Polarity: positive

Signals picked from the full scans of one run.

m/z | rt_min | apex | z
571.020 | 4.93 | 1.4e2 | -
350.108 | 4.94 | 1.2e3 | 1
160.041 | 4.94 | 3.5e2 | -
179.036 | 4.94 | 2.7e2 | -
499.973 | 4.94 | 1.6e2 | -
583.056 | 4.94 | 1.4e2 | -
138.982 | 4.94 | 1.1e2 | -
114.031 | 4.95 | 9.8e2 | -
205.987 | 4.95 | 5.6e2 | 2
279.955 | 4.95 | 5.4e2 | -
206.987 | 4.95 | 3.7e2 | 2
281.952 | 4.95 | 2.9e2 | -
180.030 | 4.95 | 2.6e2 | -
456.982 | 4.95 | 2.6e2 | -
119.052 | 4.95 | 2.1e2 | 1
200.016 | 4.95 | 1.8e2 | -
458.979 | 4.95 | 1.6e2 | -
446.955 | 4.95 | 1.5e2 | -
115.038 | 4.95 | 1.5e2 | -
235.966 | 4.95 | 1.4e2 | -
277.957 | 4.95 | 1.4e2 | -
207.986 | 4.95 | 1.3e2 | 2
448.951 | 4.95 | 1.2e2 | -
283.940 | 4.95 | 1.2e2 | -
234.965 | 4.95 | 1.2e2 | -
116.036 | 4.95 | 1.1e2 | -
161.951 | 4.96 | 1.9e2 | -
322.952 | 4.96 | 1.2e2 | -
184.983 | 5.25 | 1.6e2 | 1
138.978 | 5.25 | 1.2e2 | -
186.969 | 5.26 | 1.1e2 | -
130.064 | 5.53 | 1.3e2 | -
202.123 | 5.64 | 1.3e2 | -
688.236 | 5.64 | 1.3e2 | 1
140.951 | 5.81 | 1.2e2 | -
192.048 | 5.82 | 3.9e2 | 1
635.264 | 5.92 | 2.0e2 | 1
545.054 | 5.97 | 1.1e2 | 1
325.101 | 5.98 | 2.4e2 | -
355.113 | 5.98 | 2.4e2 | -
337.101 | 5.98 | 1.4e2 | 1
342.260 | 6.23 | 2.2e2 | -
184.982 | 6.55 | 1.3e2 | -
138.978 | 7.04 | 1.4e2 | -
147.933 | 7.04 | 1.0e2 | -
163.036 | 7.09 | 3.2e2 | 1
600.285 | 7.17 | 1.2e2 | -
112.014 | 7.26 | 1.2e2 | -
220.166 | 7.47 | 1.6e2 | -
220.079 | 7.53 | 3.2e2 | 1
477.220 | 8.17 | 1.9e3 | 1
234.093 | 8.31 | 5.9e2 | 1
177.052 | 9.03 | 1.5e2 | -
316.278 | 9.47 | 1.2e2 | -
209.186 | 9.91 | 2.5e2 | -
253.212 | 10.04 | 1.8e2 | 1
518.323 | 10.42 | 1.2e2 | 1
478.288 | 10.91 | 1.3e2 | -
100.506 | 11.15 | 5.1e2 | -
478.286 | 11.21 | 1.5e2 | -
520.333 | 11.24 | 2.6e2 | 1
100.010 | 11.46 | 1.3e2 | -
101.506 | 11.47 | 1.1e2 | -
520.337 | 11.68 | 1.2e2 | 1
496.333 | 11.90 | 2.3e2 | 1
138.978 | 11.93 | 1.4e2 | -
184.983 | 12.12 | 1.4e2 | 1
111.016 | 12.13 | 4.6e2 | -
112.014 | 12.13 | 2.0e2 | -
140.987 | 12.30 | 1.1e2 | -
149.021 | 12.36 | 2.0e2 | -
335.253 | 12.43 | 1.8e2 | -
140.988 | 12.49 | 1.0e2 | -
182.960 | 12.79 | 1.1e2 | -
184.983 | 13.14 | 1.4e2 | -
243.881 | 13.15 | 1.3e2 | -
182.959 | 13.16 | 1.1e2 | -
353.263 | 13.17 | 2.5e2 | -
182.959 | 13.38 | 1.2e2 | -
184.983 | 13.48 | 1.2e2 | -
279.226 | 14.02 | 2.5e2 | -
778.530 | 14.14 | 6.2e2 | -
355.279 | 14.14 | 2.0e2 | -
263.233 | 14.15 | 1.3e2 | -
600.409 | 14.17 | 3.4e2 | 1
615.397 | 14.17 | 2.5e2 | -
383.250 | 14.18 | 1.5e2 | 1
317.207 | 14.18 | 1.0e2 | -
616.404 | 14.19 | 3.4e2 | -
599.399 | 14.19 | 3.3e2 | -
779.534 | 14.19 | 3.1e2 | 1
633.407 | 14.20 | 3.7e2 | 1
599.403 | 14.21 | 3.6e2 | -
617.412 | 14.21 | 3.3e2 | 1
672.418 | 14.26 | 1.0e2 | -
256.258 | 14.53 | 1.9e2 | -
601.417 | 14.59 | 1.0e2 | 1
600.410 | 14.60 | 1.3e2 | -
617.411 | 14.62 | 1.7e2 | 1
449.261 | 14.63 | 1.1e2 | -
